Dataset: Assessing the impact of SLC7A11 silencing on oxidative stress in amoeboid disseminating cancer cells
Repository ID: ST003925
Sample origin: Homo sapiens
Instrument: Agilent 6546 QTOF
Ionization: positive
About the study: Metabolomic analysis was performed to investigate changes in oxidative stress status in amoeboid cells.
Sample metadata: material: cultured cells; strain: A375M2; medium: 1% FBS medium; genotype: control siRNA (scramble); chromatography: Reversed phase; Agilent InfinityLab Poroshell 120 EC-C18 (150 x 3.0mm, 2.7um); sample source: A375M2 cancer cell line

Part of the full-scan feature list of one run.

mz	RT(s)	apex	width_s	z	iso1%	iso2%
428.828	128	4.0e4	90	-	-	-
116.941	138	3.7e4	113	-	-	-
236.899	154	4.5e4	78	-	-	-
203.222	160	9.8e4	8	1	10	-
146.165	166	1.1e5	18	1	9	-
198.940	168	1.4e5	13	1	17	17
239.966	168	6.9e4	12	1	18	-
180.930	169	1.1e5	13	1	14	4
102.943	170	4.4e4	13	1	15	16
110.959	171	5.6e4	12	-	-	-
268.912	171	2.8e4	12	1	17	8
182.962	172	1.0e5	10	-	-	-
110.008	172	9.0e4	12	1	15	-
266.915	172	7.8e4	12	-	-	-
184.960	172	3.3e4	9	1	17	-
183.963	172	2.8e4	10	-	-	-
108.962	173	3.2e4	10	-	-	-
129.138	176	6.7e5	5	1	8	-
112.112	176	5.1e5	6	1	9	-
203.223	176	2.0e5	5	1	13	-
406.948	176	2.7e4	4	-	-	-
164.920	177	2.7e4	4	-	-	-
226.951	179	1.4e5	5	1	4	-
430.913	179	4.5e4	5	-	-	-
286.880	179	4.2e4	5	-	-	-
362.925	179	3.3e4	5	-	-	-
702.861	179	3.1e4	5	-	-	-
498.900	179	3.0e4	4	-	-	-
242.924	179	2.9e4	5	-	-	-
354.867	179	2.9e4	5	-	-	-
770.848	179	2.9e4	5	-	-	-
838.835	179	2.7e4	5	-	-	-
490.842	179	2.7e4	4	-	-	-
186.911	181	9.0e4	4	-	-	-
254.899	181	4.0e4	4	-	-	-
322.885	181	3.2e4	4	-	-	-
164.930	182	7.7e4	5	-	-	-
191.040	192	4.4e4	6	1	7	-
258.110	194	8.6e5	9	1	9	2
280.091	194	2.3e5	6	1	11	3
184.073	194	2.0e5	12	1	8	-
124.999	194	1.4e5	10	1	3	-
221.018	194	1.2e5	7	1	6	3
537.193	194	1.1e5	5	1	24	5
296.065	194	3.5e4	7	1	10	8
515.212	194	2.9e4	5	1	21	-
104.107	195	4.9e5	9	1	6	1
166.062	195	5.3e4	10	1	8	-
214.006	198	1.0e5	8	1	7	-
192.024	198	3.9e4	6	-	-	-
118.086	200	1.0e5	5	1	7	-
203.052	200	3.9e4	9	1	12	-
164.929	203	7.0e4	20	-	-	-
137.071	204	8.5e5	8	1	8	-
162.112	205	6.0e5	8	1	8	1
103.039	205	1.0e5	8	1	6	2
102.091	205	8.2e4	8	1	9	-
354.076	207	8.3e4	6	1	13	4
332.094	207	6.3e4	7	1	17	3
314.084	207	3.0e4	6	-	-	-
652.051	207	2.8e4	7	1	27	-
118.086	210	2.7e4	6	-	-	-
122.071	211	1.8e5	6	1	7	-
144.047	211	6.3e4	6	-	-	-
595.929	212	2.9e4	6	1	12	-
132.076	213	9.4e5	6	1	5	1
529.983	213	1.7e5	7	1	14	4
551.965	213	1.4e5	6	1	15	4
508.002	213	1.0e5	7	1	12	4
573.947	213	7.3e4	6	1	16	5
114.066	213	4.8e4	8	-	-	-
146.117	215	4.7e4	5	1	7	-
664.115	216	2.2e5	5	1	30	7
686.096	216	9.8e4	5	1	24	8
136.061	216	9.0e4	5	-	-	-
564.048	216	6.2e4	5	1	18	5
428.036	216	6.1e4	4	1	12	-
450.017	216	5.3e4	4	1	11	-
112.050	216	5.1e4	4	-	-	-
348.069	216	3.9e4	4	1	12	-
346.040	216	3.1e4	4	-	-	-
542.067	216	2.8e4	5	1	19	-
271.212	217	3.1e5	5	1	15	2
197.128	217	1.2e5	5	1	14	-
484.275	217	7.1e4	5	1	26	-
123.055	217	5.1e4	6	-	-	-
586.031	217	4.6e4	6	1	18	-
369.249	217	4.3e4	6	1	18	-
160.133	217	4.1e4	5	1	9	-
567.960	217	3.6e4	7	1	13	-
545.978	217	2.9e4	8	1	11	8
708.078	217	2.7e4	5	1	25	8
396.260	218	1.4e5	5	1	25	-
254.186	218	1.1e5	5	1	17	-
328.270	218	8.4e4	5	1	20	-
340.269	218	4.5e4	4	1	19	-
112.112	218	3.9e4	5	1	7	-
129.138	218	3.6e4	5	1	8	-
150.077	219	3.4e4	5	-	-	-
204.123	221	6.4e5	5	1	11	1
144.101	221	1.1e5	5	1	9	-
145.049	221	8.0e4	5	1	9	-
283.212	222	1.0e5	6	1	16	2
150.054	222	5.3e4	6	-	-	-
169.097	222	2.9e4	6	1	13	-
202.180	223	3.0e4	5	1	15	-
258.109	225	1.1e5	18	1	11	2
104.107	225	3.8e4	14	1	10	-
524.191	225	3.4e4	6	1	25	9
242.916	228	3.6e4	41	-	-	-
152.070	234	1.8e5	10	1	11	1
134.060	234	1.1e5	10	1	10	-
124.075	234	4.9e4	10	1	10	-
236.899	249	3.7e4	28	-	-	-
118.920	251	5.0e4	34	-	-	-
352.910	255	3.1e4	7	-	-	-
220.934	256	5.5e4	70	-	-	-
154.965	258	1.1e5	6	1	5	-
198.037	258	9.3e4	6	1	10	-
270.975	258	6.9e4	6	1	11	-
110.975	258	6.8e4	8	-	-	-
330.928	258	5.6e4	7	1	8	-
204.122	258	4.0e4	7	1	10	-
389.965	258	3.6e4	7	-	-	-
118.086	258	3.2e4	7	1	7	-
330.012	258	2.9e4	6	1	33	9
133.031	259	1.0e5	6	1	7	4
150.058	259	8.5e4	5	1	5	8
104.052	259	7.4e4	6	1	6	7
198.952	259	6.8e4	163	-	-	-
102.055	259	4.6e4	6	-	-	-
123.055	259	3.3e4	6	-	-	-
152.070	260	3.6e5	11	1	11	1
134.060	260	1.7e5	12	1	10	-
124.075	260	7.3e4	12	1	8	-
170.081	260	5.4e4	12	1	12	-
236.997	260	3.5e4	6	-	-	-
346.991	260	3.3e4	6	1	16	-
283.212	260	3.2e4	9	1	22	-
215.016	261	8.3e4	6	1	9	-
406.944	261	5.4e4	6	1	9	-
273.051	262	8.3e4	14	1	9	7
251.069	263	6.1e4	14	1	10	6
295.033	263	5.9e4	13	1	11	6
289.016	264	6.0e4	13	1	12	7
300.166	266	1.7e5	31	1	17	3
171.112	271	7.3e4	32	1	12	-
343.960	272	2.9e4	14	1	12	-
201.086	273	3.0e4	17	1	14	-
126.055	274	1.4e5	23	1	9	1
223.068	274	5.3e4	18	1	12	-
130.049	274	4.8e4	12	1	7	-
155.081	275	2.6e5	21	1	10	1
113.071	275	3.8e4	20	1	8	-
158.960	293	8.6e4	183	-	-	-
236.899	297	4.5e4	223	-	-	-
390.881	306	6.7e4	225	1	5	4
198.940	308	3.2e4	135	-	-	-
196.907	310	1.3e5	162	-	-	-
185.092	318	4.7e4	34	-	-	-
344.058	329	5.7e4	57	1	16	5
922.007	338	2.7e4	141	1	24	-
330.928	345	4.4e4	13	1	7	-
204.122	348	4.3e4	13	1	12	-
428.828	354	3.4e4	147	-	-	-
214.918	362	1.7e5	226	-	-	-
165.054	382	6.9e4	41	-	-	-
119.049	382	6.8e4	45	1	12	-
123.044	384	1.4e5	44	1	9	-
147.044	384	3.3e4	37	1	16	-
136.075	386	2.3e5	45	-	-	-
155.081	388	8.9e4	11	1	11	-
182.081	388	4.8e4	40	1	12	-
176.971	394	7.3e4	161	-	-	-
123.055	405	1.0e5	4	1	10	-
664.115	405	8.1e4	4	1	25	8
136.061	405	6.0e4	6	1	8	-
396.260	405	4.9e4	4	1	23	-
171.112	408	5.4e4	5	1	14	-
152.070	410	1.3e5	4	1	10	-
134.060	410	5.0e4	4	-	-	-
170.081	410	4.0e4	5	-	-	-
169.097	410	2.9e4	17	-	-	-
255.097	412	2.0e5	15	1	17	-
272.123	412	1.8e5	14	1	16	3
185.092	412	4.5e4	7	1	10	-
294.105	413	4.0e5	13	1	15	2
209.092	413	2.7e5	14	1	14	-
226.118	413	8.1e4	15	-	-	-
130.050	414	8.6e4	15	1	8	-
156.065	414	4.2e4	14	1	12	-
300.166	415	8.0e4	6	1	17	-
283.212	416	4.1e4	5	1	19	-
136.061	417	5.8e4	9	-	-	-
268.103	418	2.8e4	9	-	-	-
344.058	419	1.3e5	5	1	16	4
211.107	420	1.1e5	9	1	14	-
110.071	420	3.4e4	8	-	-	-
281.124	421	6.5e5	7	1	13	2
235.118	421	3.1e5	7	1	14	1
